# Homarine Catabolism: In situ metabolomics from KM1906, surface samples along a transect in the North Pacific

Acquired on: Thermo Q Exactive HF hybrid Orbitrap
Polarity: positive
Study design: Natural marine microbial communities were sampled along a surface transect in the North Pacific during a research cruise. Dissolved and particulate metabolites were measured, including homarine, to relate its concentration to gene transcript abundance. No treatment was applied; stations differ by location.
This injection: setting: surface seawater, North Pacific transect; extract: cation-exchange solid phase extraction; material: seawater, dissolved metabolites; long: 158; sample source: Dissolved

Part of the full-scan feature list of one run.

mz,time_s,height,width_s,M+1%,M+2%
99.092,537,1.7e4,13,-,-
294.973,537,1.6e4,32,-,-
218.936,540,8.1e4,47,-,-
194.103,540,2.6e4,24,-,-
395.053,540,2.1e4,16,-,-
224.992,540,1.7e4,14,-,-
356.280,540,1.6e4,49,-,-
137.984,541,3.6e4,30,-,-
202.922,541,1.8e4,35,-,-
153.077,541,1.5e4,33,-,-
155.082,542,3.2e4,19,-,-
168.066,542,2.6e4,21,-,-
205.947,542,1.9e4,15,-,-
96.958,542,1.8e4,25,-,-
252.025,542,1.6e4,12,-,-
168.946,542,4.1e4,34,-,-
100.040,542,3.7e4,21,-,-
162.929,542,2.3e4,40,-,-
98.091,542,1.5e4,9,-,-
195.000,543,3.4e4,16,-,-
118.050,543,2.0e4,19,-,-
145.097,543,1.8e4,25,-,-
198.128,543,1.7e4,54,-,-
322.910,544,2.9e4,39,-,-
266.101,544,1.9e4,19,-,-
243.055,544,1.7e4,11,-,-
164.981,544,1.5e4,24,-,-
154.059,544,1.4e4,21,-,-
78.956,545,2.2e4,32,-,-
402.885,545,1.8e4,80,-,-
135.044,545,1.7e4,12,-,-
120.102,546,2.5e4,21,-,-
105.068,547,1.6e4,103,-,-
172.072,547,1.6e4,13,-,-
216.951,548,1.9e4,18,-,-
256.118,548,1.9e4,21,-,-
152.071,548,1.8e4,16,-,-
148.039,548,1.8e4,53,-,-
98.061,548,1.7e4,42,-,-
71.050,548,1.7e4,29,-,-
188.948,548,1.5e4,10,-,-
473.898,548,1.4e4,7,-,-
96.033,549,1.9e4,84,-,-
225.135,549,1.7e4,21,-,-
414.840,549,1.5e4,5,-,-
276.895,550,2.8e4,7,-,-
336.862,550,2.1e4,5,-,-
247.129,550,1.8e4,21,-,-
130.123,550,1.6e4,19,-,-
373.095,551,5.1e4,11,-,-
120.096,551,2.6e4,13,-,-
167.079,551,2.5e4,17,-,-
212.165,551,2.0e4,52,-,-
372.089,551,1.9e4,7,-,-
75.097,551,1.8e4,14,-,-
105.034,551,1.7e4,23,-,-
76.103,552,6.0e4,14,-,-
418.153,552,4.6e4,7,-,-
124.112,552,1.9e4,21,-,-
312.230,554,1.5e4,11,-,-
288.155,555,2.0e4,19,-,-
201.092,555,1.7e4,14,-,-
349.994,555,5.4e4,29,-,-
351.991,556,3.7e4,29,-,-
456.883,556,2.4e4,34,-,-
156.150,556,1.6e4,45,-,-
184.061,557,3.2e4,26,-,-
98.985,557,2.6e4,38,-,-
520.356,557,2.4e4,28,-,-
340.349,557,1.9e4,54,-,-
227.288,557,1.8e4,20,-,-
263.952,557,1.8e4,21,-,-
289.176,557,1.7e4,59,-,-
314.779,557,1.6e4,25,-,-
141.984,557,1.5e4,45,-,-
123.972,557,1.4e4,24,-,-
154.086,557,1.4e4,19,-,-
257.153,558,6.5e4,21,-,-
713.068,558,5.8e4,8,-,-
244.118,558,5.2e4,78,-,-
409.950,558,2.6e4,26,-,-
104.024,558,2.5e4,19,-,-
241.004,558,1.8e4,44,-,-
125.096,558,1.6e4,10,-,-
715.064,559,5.8e4,8,-,-
720.020,559,4.0e4,12,-,-
709.074,559,3.4e4,8,-,-
174.994,559,2.6e4,24,-,-
254.824,559,2.5e4,25,-,-
378.906,559,1.9e4,6,-,-
227.201,559,1.6e4,18,-,-
726.973,559,1.5e4,6,-,-
113.060,559,1.5e4,15,-,-
711.071,560,5.8e4,9,-,-
716.026,560,4.8e4,9,-,-
717.061,560,3.4e4,9,-,-
205.993,560,2.7e4,28,-,-
407.953,560,2.3e4,25,-,-
722.017,560,2.2e4,8,-,-
724.975,560,2.1e4,12,-,-
220.030,560,2.0e4,13,-,-
720.981,560,1.7e4,10,-,-
719.059,560,1.6e4,5,-,-
97.017,561,6.5e4,33,-,-
718.023,561,4.4e4,10,-,-
156.984,562,3.8e4,25,-,-
722.978,562,3.0e4,11,-,-
714.029,562,2.2e4,10,-,-
307.129,562,1.6e4,19,-,-
286.117,562,1.5e4,21,-,-
69.045,563,4.3e4,12,-,-
226.108,563,3.6e4,47,-,-
122.072,563,2.2e4,33,-,-
73.040,563,2.0e4,36,-,-
124.039,563,2.0e4,21,-,-
84.045,563,1.7e4,12,-,-
108.045,563,1.6e4,11,-,-
101.080,563,1.5e4,34,-,-
97.040,564,6.4e4,15,-,-
96.045,564,5.5e4,21,-,-
96.056,564,5.4e4,13,-,-
85.051,564,4.7e4,13,-,-
120.056,564,4.6e4,12,-,-
137.057,564,4.0e4,5,-,-
256.821,564,3.8e4,25,-,-
123.056,564,3.2e4,19,-,-
107.061,564,2.8e4,20,-,-
84.056,564,2.8e4,14,-,-
113.046,564,2.5e4,13,-,-
70.041,564,2.2e4,18,-,-
216.940,564,1.8e4,21,-,-
105.069,564,1.8e4,29,-,-
71.050,564,1.7e4,16,-,-
213.094,564,1.6e4,19,-,-
384.359,564,1.6e4,29,-,-
128.144,564,1.6e4,5,-,-
727.934,564,1.6e4,10,-,-
304.176,564,1.5e4,26,-,-
148.035,565,5.3e4,31,-,-
121.975,565,3.9e4,27,-,-
233.872,565,2.1e4,23,-,-
106.066,565,1.9e4,20,-,-
84.081,565,1.9e4,27,-,-
200.008,565,1.8e4,26,-,-
221.938,565,1.7e4,22,-,-
209.987,565,1.5e4,11,-,-
171.186,565,1.5e4,9,-,-
198.011,566,4.8e4,25,-,-
140.904,566,4.4e4,27,-,-
115.051,566,2.1e4,31,-,-
447.348,566,1.9e4,11,-,-
144.081,566,1.9e4,30,-,-
217.118,567,2.0e4,35,-,-
142.080,567,1.8e4,34,-,-
121.051,567,1.7e4,11,-,-
343.154,567,1.6e4,82,-,-
98.091,567,1.5e4,23,-,-
142.996,567,1.5e4,35,-,-
289.249,567,1.5e4,21,-,-
196.865,568,4.1e4,28,-,-
77.039,568,2.9e4,65,-,-
231.875,568,2.2e4,22,-,-
125.082,568,1.9e4,39,-,-
123.116,569,7.4e4,7,-,-
198.862,569,4.0e4,28,-,-
214.943,569,2.3e4,25,-,-
133.105,569,2.2e4,24,-,-
258.818,570,1.8e4,26,-,-
294.155,570,1.6e4,12,-,-
516.805,570,1.6e4,23,-,-
138.907,572,6.7e4,27,-,-
96.922,572,3.6e4,31,-,-
200.859,572,1.5e4,17,-,-
467.908,572,1.5e4,6,-,-
141.114,573,7.2e4,135,-,-
112.087,573,2.6e4,41,-,-
128.144,573,1.5e4,19,-,-
155.107,573,1.5e4,7,-,-
198.918,574,1.9e4,14,-,-
476.857,574,1.8e4,8,-,-
141.983,574,1.7e4,11,-,-
181.122,574,1.5e4,89,-,-
89.060,574,1.5e4,8,-,-
294.033,574,4.2e4,33,-,-
143.082,575,3.0e4,11,-,-
311.905,575,1.9e4,5,-,-
208.170,575,1.7e4,22,-,-
436.343,575,1.7e4,45,-,-
312.229,575,1.7e4,12,-,-
129.102,575,1.6e4,14,-,-
285.200,575,1.5e4,30,-,-
276.895,577,3.6e4,10,-,-
227.285,577,1.9e4,65,-,-
130.134,577,1.6e4,69,-,-
458.847,577,2.8e4,31,-,-
336.862,577,2.0e4,17,-,-
136.076,577,1.6e4,21,-,-
708.513,577,1.5e4,10,-,-
255.021,578,1.9e4,11,-,-
278.893,578,1.7e4,9,-,-
